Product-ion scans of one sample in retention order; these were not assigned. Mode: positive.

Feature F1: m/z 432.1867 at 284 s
107.045, 314
109.099, 842
121.079, 180
151.066, 197
151.082, 163
151.105, 163
151.129, 238
162.079, 215
163.091, 186
189.054, 302
202.073, 999
208.075, 209
214.054, 192
221.089, 197
235.227, 168
253.097, 285
260.137, 197
411.655, 441
411.681, 465
411.758, 372
428.301, 279
429.221, 226

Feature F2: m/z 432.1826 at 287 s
95.049, 370
95.055, 416
97.065, 278
121.051, 268
151.074, 389
153.071, 333
165.084, 268
180.133, 296
181.097, 379
191.138, 296
202.082, 675
204.055, 314
229.140, 342
253.087, 314
349.225, 268
353.057, 999
354.072, 786
381.062, 305
411.655, 592
411.681, 851
411.758, 629

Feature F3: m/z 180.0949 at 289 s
98.964, 400
98.970, 333
102.129, 355
103.049, 644
106.973, 999
117.046, 888
118.051, 688
118.079, 599
119.082, 799
131.075, 422
134.087, 599

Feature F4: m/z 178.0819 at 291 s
103.055, 999
105.899, 266
106.062, 150
115.055, 932
117.053, 416
130.059, 450

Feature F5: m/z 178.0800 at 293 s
105.070, 559
117.039, 599
130.059, 939
131.082, 999
131.963, 599
155.881, 240
171.053, 599

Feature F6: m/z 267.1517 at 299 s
95.080, 237
95.086, 234
97.053, 281
97.059, 511
97.065, 471
97.072, 213
105.070, 213
109.099, 565
115.035, 528
119.082, 261
121.058, 250
125.024, 799
125.052, 999
131.082, 376
151.113, 227
153.048, 403
154.063, 335
167.065, 610
168.076, 975

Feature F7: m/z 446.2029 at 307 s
97.065, 407
97.072, 348
111.078, 274
122.059, 281
191.077, 281
202.064, 392
202.073, 903
202.082, 999
202.091, 592
203.067, 274
267.097, 407
267.107, 681
267.118, 762
267.128, 577
267.139, 348
282.029, 266
282.039, 289
329.086, 259
411.655, 651
411.681, 562
411.758, 681
446.201, 474

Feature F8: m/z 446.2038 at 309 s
157.089, 208
157.097, 246
162.079, 189
180.107, 180
202.055, 227
202.064, 601
202.073, 999
202.082, 999
202.091, 677
202.100, 355
202.109, 185
203.076, 336
203.085, 398
203.094, 265
267.097, 298
267.107, 606
267.118, 672
267.128, 464
267.139, 180
411.655, 530
411.681, 511
411.758, 379

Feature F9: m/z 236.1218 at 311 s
95.043, 527
95.049, 400
100.079, 490
105.064, 618
105.070, 636
110.049, 436
110.069, 454
117.060, 436
123.107, 527
123.114, 527
131.053, 472
131.075, 436
131.082, 581
133.023, 454
133.096, 490
143.080, 672
143.088, 999
143.095, 654
145.077, 454
147.968, 490
159.109, 599
159.117, 581

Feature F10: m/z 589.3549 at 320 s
107.052, 242
127.070, 242
162.087, 411
162.095, 338
175.147, 235
175.156, 309
178.076, 279
178.085, 264
180.082, 250
180.090, 309
180.099, 264
199.131, 264
203.176, 301
280.208, 301
280.218, 353
342.975, 264
358.207, 242
411.294, 242
411.655, 588
411.681, 999
411.732, 235
411.758, 646

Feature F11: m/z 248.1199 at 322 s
95.080, 140
115.055, 235
119.047, 105
119.089, 119
128.060, 137
132.073, 133
143.042, 147
146.066, 102
147.042, 294
157.089, 109
159.093, 140
163.042, 105
165.999, 119
171.036, 999
172.051, 105
173.036, 102
189.046, 911
190.051, 147
190.069, 130

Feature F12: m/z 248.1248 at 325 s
95.080, 118
102.129, 135
103.049, 118
115.048, 200
143.004, 122
145.062, 163
146.028, 118
146.097, 147
147.035, 196
148.045, 110
152.044, 143
159.077, 143
171.036, 909
172.035, 204
185.102, 130
189.046, 999

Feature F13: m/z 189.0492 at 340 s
97.084, 500
97.090, 557
100.952, 519
100.958, 538
102.123, 557
105.064, 999
112.044, 307
114.090, 615
115.048, 538
117.060, 615
129.068, 403
147.050, 788
148.045, 519
157.065, 365

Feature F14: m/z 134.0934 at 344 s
125.095, 999

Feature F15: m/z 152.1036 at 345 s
109.046, 575
125.152, 242
125.956, 999

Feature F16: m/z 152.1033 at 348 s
101.866, 695
101.872, 912
101.879, 478
120.988, 695
120.995, 999
121.002, 608

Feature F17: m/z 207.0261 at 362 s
94.956, 815
94.962, 552
105.064, 894
108.040, 526
118.992, 657
119.047, 789
133.060, 762
136.051, 736
138.051, 999
139.967, 736
141.067, 579
150.996, 421
207.023, 500

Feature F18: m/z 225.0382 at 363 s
97.981, 178
100.105, 207
100.111, 200
113.961, 185
119.102, 193
126.970, 207
128.938, 221
133.016, 221
133.096, 214
147.027, 185
149.036, 264
162.953, 428
178.959, 221
189.011, 193
191.007, 999
192.000, 185
192.995, 350
207.041, 250
209.001, 992

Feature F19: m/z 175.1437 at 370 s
95.036, 545
95.042, 999
95.049, 818
95.055, 363
131.053, 394
131.060, 848
131.067, 726
145.077, 484
145.085, 726
145.093, 515
155.881, 363

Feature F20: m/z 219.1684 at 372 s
95.080, 610
95.086, 753
95.092, 441
98.989, 415
103.133, 376
105.070, 753
106.075, 506
107.085, 311
116.065, 389
119.082, 376
121.058, 999
121.100, 765
123.072, 571
135.104, 428
145.116, 376
146.074, 545
149.090, 519
174.023, 389
205.063, 337

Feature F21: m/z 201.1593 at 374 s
110.951, 595
113.961, 595
117.067, 714
128.053, 547
131.089, 357
142.087, 880
144.085, 476
145.093, 714
159.117, 999
169.057, 738
169.107, 380
171.111, 999

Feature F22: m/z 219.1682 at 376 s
97.059, 753
97.065, 622
98.075, 608
107.065, 492
107.072, 608
107.078, 521
109.092, 463
109.099, 507
117.067, 463
135.075, 695
135.082, 999
135.089, 652
142.072, 622
142.079, 565
143.080, 536
143.088, 463
157.089, 478
157.097, 536
159.093, 463
159.101, 854
159.109, 782
190.998, 478

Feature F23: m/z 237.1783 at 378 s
102.129, 999
107.085, 782
111.078, 673
118.985, 825
119.075, 760
128.931, 434
139.105, 717
149.013, 565
151.113, 803
165.035, 717
177.128, 652
192.000, 478
209.011, 478

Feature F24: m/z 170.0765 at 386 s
97.047, 593
97.053, 874
97.059, 531
109.099, 562
109.105, 999
109.112, 718
109.118, 281
155.881, 624
155.897, 250

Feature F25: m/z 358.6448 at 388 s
105.070, 895
107.045, 591
107.078, 478
109.026, 382
119.089, 513
122.052, 573
133.104, 400
149.121, 374
152.059, 365
155.081, 408
156.024, 408
161.126, 782
168.051, 400
170.074, 999
171.111, 374
173.153, 460
174.140, 408
175.147, 356
185.128, 565
203.176, 321
228.103, 365
237.150, 391

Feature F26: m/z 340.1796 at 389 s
95.049, 547
105.064, 565
109.092, 829
109.099, 999
109.105, 603
130.987, 528
138.948, 641
157.089, 659
159.109, 622
159.117, 547
174.962, 509
195.110, 584
196.977, 547
199.042, 509
199.051, 547
215.040, 528
215.049, 509
237.150, 754
237.160, 754
253.147, 509
288.065, 641
288.076, 547

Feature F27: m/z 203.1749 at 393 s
96.928, 349
96.934, 491
96.940, 333
105.064, 460
107.045, 285
115.041, 999
116.011, 523

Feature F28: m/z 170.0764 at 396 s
115.041, 636
115.048, 999
115.055, 726

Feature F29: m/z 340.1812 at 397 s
99.046, 453
99.053, 624
102.123, 531
102.129, 421
107.039, 500
107.045, 796
107.052, 515
123.072, 890
123.079, 999
123.086, 562
126.941, 421
126.949, 578
133.104, 468
133.111, 468
161.094, 484
209.976, 500
223.105, 437
240.211, 874
240.221, 968
240.231, 546
295.027, 593
295.038, 531

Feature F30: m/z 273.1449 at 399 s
95.111, 238
113.095, 387
115.041, 367
116.120, 197
129.003, 306
132.087, 204
144.986, 272
158.077, 204
159.117, 217
168.059, 279
199.069, 367
200.073, 313
217.103, 204
227.059, 292
230.045, 285
241.098, 272
255.051, 387
258.041, 999

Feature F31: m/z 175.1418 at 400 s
105.057, 999
106.062, 361
115.055, 666

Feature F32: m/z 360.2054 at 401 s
105.057, 441
105.064, 739
105.070, 558
119.082, 506
119.089, 649
121.093, 493
121.100, 428
145.093, 428
145.100, 428
155.089, 597
155.097, 688
156.064, 506
159.101, 532
159.109, 999
159.117, 921
159.125, 415
160.064, 610
160.072, 597
163.075, 415
173.077, 506
173.086, 636
201.081, 519

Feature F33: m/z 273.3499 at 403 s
96.042, 500
124.018, 444
133.089, 500
134.065, 999
134.095, 389
141.044, 462
144.940, 481
147.112, 611
152.052, 647
158.061, 407
161.053, 980
162.095, 647
166.040, 592
171.111, 555
181.114, 444
213.116, 518
228.074, 481
258.051, 796

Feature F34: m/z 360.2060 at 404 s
99.072, 761
99.078, 951
99.084, 571
102.046, 523
129.068, 602
129.075, 523
131.082, 602
152.067, 587
155.976, 507
159.101, 555
159.125, 587
163.140, 571
163.148, 793
163.156, 539
169.049, 523
169.057, 999
169.065, 809
175.131, 523
188.104, 619
246.193, 523
285.989, 602
358.351, 666

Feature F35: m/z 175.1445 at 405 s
96.073, 368
96.079, 394
96.085, 237
108.020, 946
115.048, 762
120.061, 552
129.075, 999

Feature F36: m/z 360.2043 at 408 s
95.012, 454
95.080, 454
105.070, 818
111.078, 469
119.082, 908
121.107, 500
131.046, 560
147.027, 590
156.024, 999
156.056, 969
164.114, 424
170.083, 757
174.107, 923
183.103, 818
197.120, 454
199.078, 620
208.084, 560
218.002, 424
233.138, 469

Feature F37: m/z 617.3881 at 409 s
105.064, 284
133.096, 284
161.110, 298
161.118, 493
161.126, 618
161.134, 472
175.131, 555
175.139, 576
175.147, 298
203.157, 500
203.167, 541
203.176, 361
203.185, 291
299.176, 493
299.187, 527
299.198, 291
360.205, 541
360.217, 652
360.229, 416
411.655, 777
411.680, 999
411.758, 805

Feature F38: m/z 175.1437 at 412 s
117.073, 714
144.001, 999
144.069, 828

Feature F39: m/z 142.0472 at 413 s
125.095, 999

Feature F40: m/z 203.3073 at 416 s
100.964, 657
100.971, 683
100.977, 315
103.081, 999
107.045, 657
120.089, 473
141.067, 973
145.062, 552
165.100, 526

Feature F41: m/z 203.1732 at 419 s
95.080, 527
95.086, 860
95.092, 611
109.026, 888
113.981, 500
116.943, 916
118.950, 555
119.068, 721
130.073, 721
131.075, 888
132.094, 999
149.013, 749

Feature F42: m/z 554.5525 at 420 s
109.105, 278
119.075, 401
123.036, 370
123.114, 450
135.052, 253
135.067, 265
145.093, 419
147.119, 537
175.139, 734
179.128, 327
188.104, 284
201.099, 284
203.176, 999
204.173, 290
210.095, 259
230.093, 308
288.130, 271
342.199, 407
411.655, 469
411.680, 518
411.758, 271
499.062, 401

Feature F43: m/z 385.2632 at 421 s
97.090, 749
97.097, 583
105.077, 483
120.061, 533
133.082, 500
133.089, 932
133.096, 999
133.104, 649
143.080, 516
147.104, 516
147.112, 533
149.129, 583
149.137, 516
161.094, 516
169.098, 533
169.107, 566
183.111, 566
216.196, 516
253.168, 516
254.240, 599
275.170, 749
275.181, 849

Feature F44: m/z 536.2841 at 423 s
95.080, 592
95.086, 690
95.092, 398
105.070, 398
107.045, 336
107.085, 999
109.099, 477
112.037, 530
155.089, 495
157.097, 469
161.126, 804
173.119, 398
175.139, 937
180.099, 548
187.129, 389
199.113, 407
203.176, 787
272.113, 460
411.655, 884
411.680, 742
411.758, 566
434.235, 336

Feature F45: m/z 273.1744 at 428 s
95.073, 515
95.080, 999
95.086, 814
95.092, 360
101.962, 185
115.956, 360
119.068, 247
126.941, 309
131.075, 206
131.096, 309
135.111, 247
139.082, 258
143.080, 196
152.099, 309
172.994, 309
194.100, 185
270.220, 258

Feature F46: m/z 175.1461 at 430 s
103.010, 285
116.052, 999
128.060, 999
131.024, 828

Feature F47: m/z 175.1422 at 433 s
107.085, 636
119.068, 999
133.096, 527

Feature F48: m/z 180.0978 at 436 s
96.934, 173
102.123, 230
106.003, 221
106.055, 202
107.078, 643
115.048, 634
117.067, 173
118.058, 999
119.068, 893
134.087, 720
143.057, 230
152.106, 355
165.060, 240

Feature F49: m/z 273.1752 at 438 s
107.052, 412
107.078, 587
109.079, 349
116.950, 270
117.962, 333
132.073, 460
135.089, 999
152.106, 523
175.156, 555
194.100, 491
205.145, 317

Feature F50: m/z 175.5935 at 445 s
103.062, 899
105.070, 966
128.096, 999
131.038, 799
158.069, 300

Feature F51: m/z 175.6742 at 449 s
102.129, 718
105.064, 999
107.085, 406
125.109, 375
152.099, 593
155.897, 375

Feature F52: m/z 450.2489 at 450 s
166.073, 250
175.139, 533
175.147, 500
177.086, 266
177.094, 391
177.103, 275
185.119, 508
185.128, 608
185.137, 450
242.045, 275
242.055, 275
247.161, 425
247.171, 541
247.181, 358
263.137, 258
263.147, 291
272.144, 316
272.155, 291
309.233, 275
411.655, 799
411.680, 999
411.758, 733

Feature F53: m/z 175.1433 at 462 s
141.067, 999
143.073, 833
155.897, 266

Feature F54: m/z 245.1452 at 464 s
97.956, 366
97.962, 626
97.968, 542
97.975, 253
107.045, 225
117.073, 281
130.073, 260
143.080, 239
145.093, 281
145.100, 246
149.020, 239
161.069, 302
161.078, 260
171.028, 605
171.036, 921
171.045, 591
171.053, 260
189.028, 281
189.037, 682
189.046, 999
189.054, 865
189.063, 450

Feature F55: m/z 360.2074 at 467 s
119.040, 630
119.075, 543
130.066, 803
135.075, 630
155.945, 999
156.961, 565
168.983, 456
169.090, 521
173.136, 500
176.124, 760
186.054, 413
191.086, 565
239.169, 369
278.160, 413
323.214, 695
328.165, 391

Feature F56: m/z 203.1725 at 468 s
97.950, 285
97.956, 628
97.962, 599
119.088, 999
121.065, 885
133.067, 828
147.104, 742
149.028, 714
179.052, 685

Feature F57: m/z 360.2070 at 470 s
103.049, 519
103.055, 509
105.070, 370
105.077, 330
106.069, 290
117.066, 320
120.082, 290
121.058, 460
121.065, 480
126.049, 330
126.056, 300
141.973, 340
157.081, 519
157.089, 999
157.097, 909
157.105, 539
175.080, 290
177.120, 290
201.045, 360
203.139, 300
256.137, 440
256.147, 370

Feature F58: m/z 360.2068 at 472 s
95.086, 678
105.064, 642
105.070, 999
105.077, 731
107.078, 767
107.085, 892
112.037, 624
119.082, 642
119.088, 731
121.058, 606
121.065, 785
156.024, 624
156.103, 571
158.037, 678
162.079, 553
162.087, 571
173.086, 606
173.094, 571
174.031, 696
174.040, 714
176.132, 571
230.112, 571

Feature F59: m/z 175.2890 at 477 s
95.080, 403
95.086, 346
97.078, 288
104.064, 423
105.064, 999
107.039, 423
107.085, 461
115.055, 384
128.067, 480
129.061, 480
132.080, 749

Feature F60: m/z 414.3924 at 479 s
105.064, 346
109.099, 686
112.044, 380
119.082, 999
124.032, 779
133.067, 266
133.096, 373
147.104, 253
168.059, 320
175.147, 526
181.106, 320
184.075, 240
195.048, 246
203.166, 440
209.112, 260
221.108, 233
247.141, 240
251.140, 253
411.655, 613
411.680, 826
411.758, 373

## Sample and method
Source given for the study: Fungi
Acquired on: micrOTOF
Preparation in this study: Crude extracts of fungal pure cultures analysed by UPLC-HR-ESI-MS/MS on a micrOTOF instrument.
Study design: Crude extracts of fungal strains isolated from the root endosphere of various plant species across Europe were profiled by UPLC-HR-ESI-MS/MS for chemotaxonomy. Each run is a different strain grown in pure culture, so there is no designed comparison between conditions.
Method: UPLC-HR-ESI-MS/MS micrOTOF
Material: crude extract of pure culture
Setting: root endosphere of plants, Europe
Data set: Metabolomics-based chemotaxonomy of root endophytic fungi - UPLC-HR-ESI-MS/MS dataset
Tags: Endophytes, Fungi
